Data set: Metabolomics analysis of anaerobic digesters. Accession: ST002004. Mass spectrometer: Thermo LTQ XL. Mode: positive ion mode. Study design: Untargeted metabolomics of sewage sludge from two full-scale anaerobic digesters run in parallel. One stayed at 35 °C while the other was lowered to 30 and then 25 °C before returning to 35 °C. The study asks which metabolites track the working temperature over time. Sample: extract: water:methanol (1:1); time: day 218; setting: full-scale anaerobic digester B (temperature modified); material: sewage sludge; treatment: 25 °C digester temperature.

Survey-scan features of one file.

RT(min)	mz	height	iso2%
1.26	243.097	1.9e4	-
1.28	285.046	8.4e4	-
1.28	159.043	2.9e4	-
1.28	88.063	2.5e4	-
1.28	230.046	1.7e4	-
1.29	59.060	2.6e5	-
1.29	711.070	2.1e5	-
1.29	127.050	1.0e4	-
1.29	438.380	1.0e4	-
1.31	287.116	1.8e4	-
1.33	168.122	3.4e4	-
1.33	81.987	8.5e3	-
1.34	124.087	1.1e4	-
1.34	95.060	8.1e3	-
1.37	142.016	1.7e4	-
1.39	151.096	6.2e4	-
1.39	287.116	2.2e4	-
1.40	733.997	7.8e3	-
1.42	81.987	1.1e4	-
1.43	88.075	2.1e5	-
1.43	175.096	1.7e4	-
1.43	245.077	1.1e4	-
1.43	658.053	8.5e3	-
1.45	196.126	1.3e4	-
1.45	452.394	1.1e4	-
1.45	496.419	8.9e3	-
1.46	101.070	1.1e4	-
1.46	354.284	7.9e3	-
1.48	59.060	2.6e5	-
1.48	60.044	1.6e5	-
1.48	83.060	5.2e4	-
1.48	114.091	1.6e4	-
1.49	340.047	8.1e4	-
1.49	283.049	5.3e4	-
1.49	714.063	1.4e4	-
1.49	718.057	9.4e3	-
1.51	195.122	2.1e5	-
1.51	408.368	8.7e3	-
1.52	306.263	1.9e4	-
1.52	210.133	9.9e3	-
1.54	88.075	2.3e5	-
1.54	217.104	2.0e4	-
1.55	212.149	2.9e4	-
1.55	158.153	9.7e3	-
1.58	59.060	2.5e5	-
1.58	468.389	9.9e3	-
1.58	82.052	8.2e3	-
1.61	289.040	1.5e4	-
1.61	88.063	1.3e4	-
1.61	245.076	1.1e4	-
1.66	394.352	1.2e4	-
1.69	165.113	1.1e4	-
1.69	731.999	7.7e3	-
1.74	482.404	1.7e4	-
1.74	458.346	1.4e4	-
1.74	199.188	7.8e3	-
1.75	59.060	2.3e5	-
1.75	88.075	1.9e5	-
1.77	80.948	7.8e3	-
1.78	81.987	9.9e3	-
1.80	59.060	2.2e5	-
1.80	164.110	2.1e5	-
1.80	144.138	1.1e4	-
1.80	344.040	8.4e3	-
1.81	123.091	2.2e4	-
1.83	114.091	2.0e4	-
1.83	283.035	8.0e3	-
1.84	195.087	7.8e3	-
1.87	283.174	8.7e3	-
1.87	243.170	7.9e3	-
1.87	512.414	7.8e3	-
1.89	165.113	1.0e4	-
1.90	60.044	2.0e5	-
1.90	74.096	8.7e4	-
1.90	287.116	2.2e4	-
1.92	716.060	1.1e4	-
1.93	438.378	1.7e4	-
1.93	660.048	8.7e3	-
1.95	336.053	4.7e4	-
1.95	88.063	1.5e4	-
1.96	123.091	2.8e4	-
1.96	83.060	2.0e4	-
1.96	287.116	1.4e4	-
1.96	142.017	1.1e4	-
1.96	219.122	8.8e3	-
1.98	79.989	1.6e5	-
1.98	64.015	1.3e5	-
2.00	164.110	2.3e5	-
2.01	59.060	2.4e5	-
2.01	193.143	8.4e3	-
2.04	256.175	2.2e4	-
2.06	300.201	2.0e4	-
2.07	168.065	9.4e3	-
2.07	424.362	9.0e3	-
2.07	261.130	8.6e3	-
2.07	502.372	7.9e3	-
2.09	123.091	1.9e4	-
2.09	285.031	9.2e3	-
2.10	717.061	1.2e5	-
2.10	526.430	1.2e4	-
2.12	74.096	8.2e4	-
2.12	81.044	9.7e3	-
2.12	165.113	8.0e3	-
2.15	79.989	1.0e5	-
2.15	239.148	3.9e4	-
2.15	408.367	8.1e3	-
2.18	136.061	7.0e4	-
2.18	254.159	1.2e4	-
2.18	496.420	1.1e4	-
2.19	83.060	1.5e4	-
2.21	88.075	2.5e5	-
2.24	136.061	1.1e5	-
2.24	124.086	1.6e4	-
2.32	88.075	3.1e5	-
2.32	79.989	1.7e5	-
2.32	266.124	5.7e4	-
2.33	60.044	1.8e5	-
2.38	136.061	3.7e5	-
2.40	181.027	2.2e4	-
2.40	81.987	1.4e4	-
2.40	252.100	1.2e4	-
2.41	268.097	3.1e4	-
2.43	79.989	2.7e5	-
2.43	268.096	1.5e4	-
2.44	239.149	2.5e4	-
2.44	141.032	8.8e3	-
2.46	252.102	4.1e4	-
2.46	146.980	2.2e4	-
2.46	269.100	1.8e4	-
2.49	142.016	6.2e4	-
2.49	287.116	6.0e4	-
2.49	165.113	9.7e3	-
2.50	79.989	3.1e5	-
2.50	60.044	2.4e5	-
2.50	252.096	1.8e4	-
2.50	268.090	8.5e3	-
2.50	118.086	8.4e3	-
2.50	171.043	8.0e3	-
2.50	168.068	7.8e3	-
2.52	159.043	1.4e5	-
2.52	286.106	8.2e3	-
2.53	81.987	1.5e4	-
2.53	153.040	8.8e3	-
2.55	64.015	1.8e5	-
2.60	60.044	2.3e5	-
2.61	244.191	8.7e3	-
2.64	213.054	1.8e4	-
2.64	252.088	1.4e4	-
2.64	252.128	1.3e4	-
2.64	254.109	1.2e4	-
2.64	111.066	9.1e3	-
2.66	252.103	7.1e4	-
2.66	179.972	2.0e4	-
2.66	252.090	1.4e4	-
2.66	118.086	1.3e4	-
2.66	196.027	1.0e4	-
2.66	406.202	8.5e3	-
2.67	79.989	2.6e5	-
2.67	81.988	1.6e4	-
2.70	268.099	2.6e4	-
2.72	537.215	2.3e4	-
2.72	200.902	1.3e4	-
2.72	162.946	9.8e3	-
2.74	60.044	2.1e5	-
2.74	114.091	1.1e4	-
2.74	131.162	8.0e3	-
2.74	408.368	7.9e3	-
2.75	252.124	1.6e4	-
2.78	252.104	9.6e4	-
2.78	83.060	1.8e4	-
2.78	252.126	1.3e4	-
2.78	137.048	1.3e4	-
2.80	64.015	1.5e5	-
2.80	81.988	1.6e4	-
2.80	228.178	8.2e3	-
2.81	199.038	1.4e4	-
2.81	252.225	1.3e4	-
2.81	419.171	8.2e3	-
2.83	79.989	3.5e5	-
2.83	164.110	1.9e5	-
2.83	145.097	1.8e5	-
2.83	148.096	5.9e4	-
2.83	114.091	1.3e4	-
2.84	227.175	5.6e4	-
2.84	130.086	9.5e3	-
2.86	251.993	1.3e4	-
2.86	141.032	1.0e4	-
2.86	232.165	9.2e3	-
2.86	268.091	8.8e3	-
2.88	79.989	3.6e5	-
2.88	60.044	2.3e5	-
2.88	268.111	2.1e4	-
2.88	96.921	9.7e3	-
2.89	128.070	2.8e4	-
2.89	254.113	2.4e4	-
2.89	268.097	2.3e4	-
2.91	627.194	7.7e3	-
2.92	111.066	8.7e3	-
2.92	430.043	7.8e3	-
2.97	268.097	3.0e4	-
